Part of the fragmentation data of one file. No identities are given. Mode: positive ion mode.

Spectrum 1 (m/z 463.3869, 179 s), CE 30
```
mz[115.844] = 10
mz[115.849] = 6
mz[154.123] = 20
mz[168.138] = 9
mz[171.149] = 11
mz[208.131] = 12
mz[431.360] = 67
mz[445.343] = 6
mz[463.387] = 1000
```

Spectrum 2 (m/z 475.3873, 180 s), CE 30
```
mz[118.844] = 7
mz[118.849] = 8
mz[194.115] = 24
mz[443.361] = 54
mz[475.387] = 1000
```

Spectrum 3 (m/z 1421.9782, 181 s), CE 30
```
mz[157.995] = 42
mz[245.937] = 52
mz[246.921] = 26
mz[247.932] = 149
mz[250.912] = 51
mz[265.943] = 17
mz[321.929] = 17
mz[1189.965] = 28
mz[1289.957] = 22
mz[1421.977] = 1000
```

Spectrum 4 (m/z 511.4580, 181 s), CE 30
```
mz[59.061] = 1000
```

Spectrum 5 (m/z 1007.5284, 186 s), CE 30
```
mz[523.246] = 1000
```

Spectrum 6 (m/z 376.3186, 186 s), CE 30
```
mz[94.078] = 9
mz[303.484] = 14
mz[376.318] = 1000
```

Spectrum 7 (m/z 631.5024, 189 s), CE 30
```
mz[206.116] = 238
mz[220.131] = 1000
mz[234.147] = 89
mz[250.141] = 266
mz[264.157] = 190
mz[278.172] = 67
mz[318.240] = 407
mz[334.235] = 408
mz[336.251] = 60
mz[631.503] = 613
```

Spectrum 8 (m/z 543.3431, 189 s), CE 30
```
mz[59.061] = 1000
```

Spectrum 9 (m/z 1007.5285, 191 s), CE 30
```
mz[523.246] = 1000
```

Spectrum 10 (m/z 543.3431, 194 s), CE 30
```
mz[59.061] = 1000
```

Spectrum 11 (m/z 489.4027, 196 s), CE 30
```
mz[54.377] = 34
mz[122.348] = 10
mz[208.131] = 22
mz[303.496] = 19
mz[457.376] = 65
mz[489.402] = 1000
```

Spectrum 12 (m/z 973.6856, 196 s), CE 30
```
mz[489.402] = 1000
mz[507.272] = 95
```
